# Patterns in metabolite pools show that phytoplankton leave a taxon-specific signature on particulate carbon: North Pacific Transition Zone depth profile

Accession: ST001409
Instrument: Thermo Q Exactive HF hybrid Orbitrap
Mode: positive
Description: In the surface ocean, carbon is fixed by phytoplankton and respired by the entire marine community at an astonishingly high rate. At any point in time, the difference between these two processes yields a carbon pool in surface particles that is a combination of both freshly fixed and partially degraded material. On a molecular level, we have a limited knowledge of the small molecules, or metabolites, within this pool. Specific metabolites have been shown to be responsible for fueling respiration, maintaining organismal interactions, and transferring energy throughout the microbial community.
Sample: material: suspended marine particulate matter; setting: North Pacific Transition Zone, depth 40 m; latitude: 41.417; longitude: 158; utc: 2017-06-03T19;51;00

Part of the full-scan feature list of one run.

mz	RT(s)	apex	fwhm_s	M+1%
85.077	5	3.0e6	3	-
117.066	5	2.6e6	3	-
168.113	5	2.2e6	3	-
109.076	5	1.8e6	3	-
99.056	5	1.8e6	3	-
87.056	5	1.4e6	3	-
129.066	5	1.2e6	4	-
100.076	5	1.0e6	5	-
118.065	5	1.0e6	3	-
100.040	5	8.1e5	5	-
75.056	5	7.0e5	4	-
89.035	5	6.8e5	3	-
101.035	5	6.2e5	4	-
115.051	5	5.7e5	3	-
85.040	5	5.5e5	5	-
98.061	5	4.4e5	3	-
116.071	5	4.3e5	3	-
84.045	5	4.1e5	5	-
113.108	6	1.5e7	3	6
88.076	6	7.7e6	3	4
96.081	6	4.0e6	3	-
99.092	6	3.0e6	3	5
130.086	6	2.7e6	3	-
68.050	6	1.5e6	4	-
86.061	6	9.7e5	4	-
102.092	6	7.8e5	5	-
61.040	6	6.6e5	4	-
74.097	7	2.5e8	4	0
72.081	7	9.4e7	3	5
111.092	7	6.6e7	3	7
139.123	7	6.0e7	3	-
115.123	7	2.1e7	3	-
75.100	7	1.2e7	3	2
125.108	7	9.4e6	3	-
116.107	7	8.7e6	3	-
114.092	7	4.5e6	4	7
112.076	7	4.1e6	3	-
98.097	7	3.9e6	3	-
100.113	7	3.7e6	3	-
90.092	7	1.5e6	109	-
157.134	7	1.4e6	3	-
70.066	7	1.2e6	4	-
89.108	7	6.2e5	8	-
134.118	7	4.1e5	4	-
156.150	7	4.1e5	4	-
168.069	8	2.4e6	4	-
128.954	8	1.3e6	5	-
167.154	9	1.8e6	7	-
87.092	9	1.1e6	4	-
324.077	10	2.3e6	6	6
397.166	10	1.5e6	5	9
369.135	10	1.2e6	6	8
270.148	10	4.6e5	7	11
80.050	10	4.2e5	21	-
149.014	11	1.1e6	11	6
94.066	11	9.7e5	22	-
428.276	13	1.2e6	24	23
284.197	14	4.4e5	21	16
257.153	15	1.1e6	23	9
341.104	16	1.9e6	19	7
296.046	17	8.2e6	22	4
269.035	17	7.1e5	20	-
135.102	23	4.8e5	132	-
445.165	83	6.4e5	61	-
84.064	87	4.7e5	266	-
125.082	90	5.6e5	126	-
333.206	98	1.4e6	6	23
315.196	98	9.8e5	7	21
331.190	98	9.8e5	6	19
394.259	98	5.3e5	8	27
352.248	98	3.8e5	6	23
378.264	99	5.5e5	7	23
396.275	99	5.5e5	10	28
321.242	100	1.4e6	8	24
317.211	100	1.1e6	8	23
299.201	100	1.6e6	8	21
380.280	100	4.9e5	8	27
118.065	100	4.6e5	26	-
339.253	102	5.9e6	8	21
391.285	105	5.5e5	6	21
163.133	106	1.1e6	5	8
293.211	106	4.3e5	11	20
171.149	109	8.5e5	7	10
311.222	110	2.5e6	9	19
196.170	110	8.2e5	6	14
388.254	115	5.1e5	7	15
344.228	118	8.7e5	6	16
279.170	118	5.4e5	10	18
300.202	120	8.3e5	5	12
190.957	120	6.5e5	16	-
245.186	121	1.2e6	10	13
188.958	121	7.0e5	16	-
123.092	122	1.8e6	9	8
166.134	122	1.1e6	8	11
226.180	122	8.3e5	6	13
244.191	122	7.9e5	5	14
239.149	125	1.2e6	5	12
256.175	125	7.3e5	5	10
114.092	130	4.9e6	6	6
226.144	130	4.6e5	7	11
